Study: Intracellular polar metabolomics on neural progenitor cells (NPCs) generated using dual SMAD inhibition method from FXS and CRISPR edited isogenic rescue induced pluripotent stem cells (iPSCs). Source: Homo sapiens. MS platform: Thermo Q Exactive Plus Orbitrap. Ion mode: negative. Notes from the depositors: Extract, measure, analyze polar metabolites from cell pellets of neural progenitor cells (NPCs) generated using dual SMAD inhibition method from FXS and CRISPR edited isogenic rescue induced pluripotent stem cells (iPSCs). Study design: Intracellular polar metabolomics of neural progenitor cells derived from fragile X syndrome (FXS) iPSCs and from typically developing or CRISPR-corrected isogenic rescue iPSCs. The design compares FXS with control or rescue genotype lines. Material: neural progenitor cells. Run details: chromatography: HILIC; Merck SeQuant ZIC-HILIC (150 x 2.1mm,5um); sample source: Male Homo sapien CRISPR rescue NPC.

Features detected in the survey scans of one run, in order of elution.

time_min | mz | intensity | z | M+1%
2.43 | 229.155 | 1.1e5 | - | -
2.43 | 260.114 | 9.7e4 | - | -
2.44 | 283.119 | 1.9e5 | 1 | 10
2.46 | 132.041 | 1.6e5 | - | -
2.46 | 215.997 | 9.1e4 | - | -
2.46 | 366.215 | 1.1e5 | 1 | 21
2.48 | 122.897 | 9.0e5 | - | -
2.48 | 222.897 | 5.5e5 | - | -
2.48 | 224.894 | 5.2e5 | - | -
2.48 | 134.051 | 5.0e5 | - | -
2.48 | 94.992 | 1.0e5 | - | -
2.51 | 172.990 | 3.9e5 | - | -
2.51 | 166.887 | 2.4e5 | - | -
2.51 | 226.891 | 1.7e5 | - | -
2.51 | 118.899 | 1.6e5 | - | -
2.51 | 177.066 | 1.1e5 | - | -
2.51 | 483.353 | 1.1e5 | - | -
2.53 | 146.071 | 5.8e5 | - | -
2.53 | 213.089 | 5.0e5 | - | -
2.53 | 133.040 | 4.3e5 | - | -
2.53 | 89.013 | 3.8e5 | - | -
2.53 | 201.077 | 2.9e5 | - | -
2.53 | 212.093 | 2.8e5 | - | -
2.53 | 174.066 | 2.8e5 | - | -
2.53 | 158.071 | 2.7e5 | - | -
2.53 | 156.056 | 2.6e5 | - | -
2.53 | 211.073 | 2.3e5 | - | -
2.53 | 147.030 | 2.2e5 | - | -
2.53 | 203.093 | 2.2e5 | - | -
2.53 | 169.051 | 2.1e5 | - | -
2.53 | 149.035 | 1.9e5 | - | -
2.53 | 155.035 | 1.8e5 | - | -
2.53 | 151.061 | 1.6e5 | - | -
2.53 | 170.045 | 1.6e5 | - | -
2.53 | 199.073 | 1.5e5 | - | -
2.53 | 158.035 | 1.4e5 | - | -
2.53 | 176.046 | 1.4e5 | - | -
2.53 | 203.056 | 1.4e5 | - | -
2.53 | 207.066 | 1.4e5 | - | -
2.53 | 201.089 | 1.4e5 | - | -
2.53 | 204.066 | 1.2e5 | - | -
2.53 | 282.111 | 1.2e5 | - | -
2.53 | 153.066 | 1.1e5 | - | -
2.53 | 163.049 | 1.1e5 | - | -
2.53 | 213.077 | 1.1e5 | - | -
2.53 | 700.529 | 1.1e5 | - | -
2.53 | 144.037 | 1.0e5 | - | -
2.53 | 158.054 | 1.0e5 | - | -
2.53 | 187.097 | 1.0e5 | - | -
2.53 | 107.060 | 9.3e4 | - | -
2.53 | 211.061 | 9.2e4 | - | -
2.55 | 149.046 | 4.8e5 | - | -
2.55 | 191.093 | 2.1e5 | - | -
2.55 | 191.057 | 2.0e5 | - | -
2.55 | 170.081 | 1.5e5 | - | -
2.55 | 116.070 | 1.2e5 | - | -
2.55 | 136.998 | 1.1e5 | - | -
2.55 | 93.044 | 1.1e5 | - | -
2.55 | 197.082 | 1.0e5 | - | -
2.55 | 155.045 | 9.5e4 | - | -
2.55 | 160.070 | 9.1e4 | - | -
2.58 | 82.040 | 9.5e5 | - | -
2.58 | 150.066 | 8.9e5 | - | -
2.58 | 99.019 | 7.5e5 | - | -
2.58 | 171.011 | 7.5e5 | - | -
2.58 | 108.019 | 5.9e5 | - | -
2.58 | 482.349 | 3.5e5 | - | -
2.58 | 138.030 | 2.1e5 | - | -
2.58 | 167.057 | 1.4e5 | - | -
2.58 | 117.045 | 1.3e5 | - | -
2.58 | 137.060 | 1.2e5 | - | -
2.58 | 156.066 | 1.2e5 | - | -
2.58 | 140.071 | 1.1e5 | - | -
2.58 | 90.026 | 1.1e5 | - | -
2.58 | 165.040 | 1.0e5 | - | -
2.58 | 165.055 | 1.0e5 | - | -
2.58 | 195.066 | 8.8e4 | - | -
2.60 | 76.003 | 5.3e5 | - | -
2.60 | 94.003 | 4.5e5 | - | -
2.60 | 104.024 | 1.8e5 | - | -
2.60 | 95.060 | 1.7e5 | - | -
2.60 | 94.040 | 1.4e5 | - | -
2.60 | 218.104 | 1.3e5 | - | -
2.60 | 189.041 | 1.2e5 | - | -
2.60 | 192.066 | 1.1e5 | - | -
2.60 | 178.072 | 1.0e5 | - | -
2.62 | 149.000 | 1.3e5 | - | -
2.62 | 136.053 | 9.4e4 | - | -
2.65 | 233.096 | 2.1e5 | - | -
2.65 | 171.077 | 1.4e5 | - | -
2.65 | 143.070 | 8.9e4 | - | -
2.67 | 217.091 | 9.8e4 | - | -
2.67 | 116.070 | 8.9e4 | - | -
2.70 | 114.027 | 1.0e5 | - | -
2.70 | 140.950 | 9.6e4 | - | -
2.70 | 456.324 | 9.6e4 | - | -
2.70 | 164.034 | 9.3e4 | - | -
2.72 | 218.068 | 1.1e5 | - | -
2.72 | 74.989 | 1.0e5 | - | -
2.72 | 188.038 | 1.0e5 | - | -
2.72 | 96.968 | 9.0e4 | - | -
2.72 | 123.901 | 8.8e4 | - | -
2.74 | 169.097 | 5.8e5 | - | -
2.74 | 91.021 | 4.8e5 | - | -
2.74 | 199.073 | 1.5e5 | - | -
2.74 | 176.046 | 1.1e5 | - | -
2.74 | 122.071 | 1.1e5 | - | -
2.74 | 151.061 | 9.7e4 | - | -
2.74 | 97.003 | 9.4e4 | - | -
2.74 | 117.055 | 9.2e4 | - | -
2.77 | 192.087 | 6.3e5 | - | -
2.77 | 89.013 | 2.2e5 | - | -
2.77 | 158.035 | 1.3e5 | - | -
2.77 | 115.050 | 1.0e5 | - | -
2.77 | 392.317 | 9.0e4 | 1 | 27
2.79 | 134.041 | 3.8e5 | - | -
2.81 | 132.041 | 1.5e5 | - | -
2.84 | 115.039 | 6.7e5 | - | -
2.84 | 137.939 | 1.5e5 | - | -
2.84 | 146.045 | 1.2e5 | - | -
2.86 | 134.055 | 1.0e5 | - | -
2.86 | 139.003 | 9.4e4 | - | -
2.89 | 102.063 | 1.5e5 | - | -
2.89 | 185.046 | 1.5e5 | - | -
2.89 | 140.045 | 1.4e5 | - | -
2.89 | 151.061 | 1.3e5 | - | -
2.89 | 108.032 | 1.1e5 | - | -
2.89 | 136.014 | 9.4e4 | - | -
2.91 | 98.948 | 6.9e5 | - | -
2.91 | 100.945 | 2.0e5 | - | -
2.93 | 164.071 | 9.3e4 | - | -
2.94 | 427.290 | 1.8e5 | 1 | 19
2.96 | 147.030 | 1.9e5 | - | -
2.96 | 205.072 | 1.5e5 | - | -
2.96 | 201.089 | 1.4e5 | - | -
2.96 | 122.071 | 1.2e5 | - | -
2.96 | 155.045 | 9.6e4 | - | -
2.98 | 426.287 | 7.0e5 | - | -
2.98 | 191.057 | 4.4e5 | - | -
2.98 | 135.066 | 2.7e5 | - | -
2.98 | 104.024 | 1.4e5 | - | -
2.98 | 155.035 | 1.3e5 | - | -
2.98 | 125.071 | 1.2e5 | - | -
2.98 | 84.044 | 1.1e5 | - | -
2.98 | 137.046 | 1.1e5 | - | -
2.98 | 185.111 | 1.0e5 | - | -
2.98 | 94.040 | 9.5e4 | - | -
2.98 | 100.003 | 9.2e4 | - | -
2.98 | 189.041 | 9.2e4 | - | -
2.98 | 121.003 | 8.8e4 | - | -
3.00 | 76.003 | 3.1e5 | - | -
3.00 | 188.092 | 2.1e5 | - | -
3.00 | 146.054 | 1.9e5 | - | -
3.00 | 192.049 | 1.7e5 | - | -
3.00 | 79.956 | 1.5e5 | - | -
3.00 | 142.040 | 1.4e5 | - | -
3.00 | 190.965 | 1.3e5 | - | -
3.00 | 84.027 | 1.1e5 | - | -
3.00 | 117.045 | 1.1e5 | - | -
3.00 | 115.050 | 1.0e5 | - | -
3.00 | 118.004 | 1.0e5 | - | -
3.00 | 212.057 | 1.0e5 | - | -
3.00 | 165.040 | 9.0e4 | - | -
3.03 | 120.995 | 5.1e5 | - | -
3.03 | 132.041 | 1.6e5 | - | -
3.03 | 148.043 | 1.4e5 | - | -
3.03 | 182.046 | 1.4e5 | - | -
3.03 | 209.045 | 1.3e5 | - | -
3.03 | 97.065 | 1.1e5 | - | -
3.03 | 93.044 | 1.1e5 | - | -
3.03 | 175.080 | 1.1e5 | - | -
3.05 | 126.935 | 9.9e5 | - | -
3.05 | 163.049 | 1.2e5 | - | -
3.05 | 169.061 | 1.0e5 | - | -
3.08 | 118.021 | 1.2e5 | - | -
3.08 | 133.991 | 1.0e5 | - | -
3.10 | 364.020 | 1.6e5 | 1 | 11
3.12 | 241.083 | 4.5e5 | 1 | 7
3.12 | 134.096 | 1.5e5 | - | -
3.15 | 106.980 | 9.1e5 | - | -
3.15 | 134.035 | 8.5e5 | - | -
3.15 | 134.041 | 3.9e5 | - | -
3.15 | 122.032 | 1.6e5 | - | -
3.15 | 138.030 | 1.3e5 | - | -
3.15 | 139.003 | 1.0e5 | - | -
3.15 | 148.039 | 9.2e4 | - | -
3.17 | 135.970 | 2.7e5 | - | -
3.17 | 132.041 | 1.5e5 | - | -
3.17 | 117.055 | 1.2e5 | - | -
3.17 | 133.996 | 1.1e5 | - | -
3.17 | 115.050 | 1.0e5 | - | -
3.19 | 133.051 | 8.8e5 | - | -
3.19 | 86.939 | 8.4e5 | - | -
3.19 | 195.905 | 1.3e5 | - | -
3.22 | 116.927 | 7.7e5 | - | -
3.22 | 135.011 | 2.7e5 | - | -
3.22 | 156.056 | 1.7e5 | - | -
3.22 | 143.070 | 1.4e5 | - | -
3.22 | 142.040 | 1.0e5 | - | -
3.22 | 122.071 | 8.9e4 | - | -
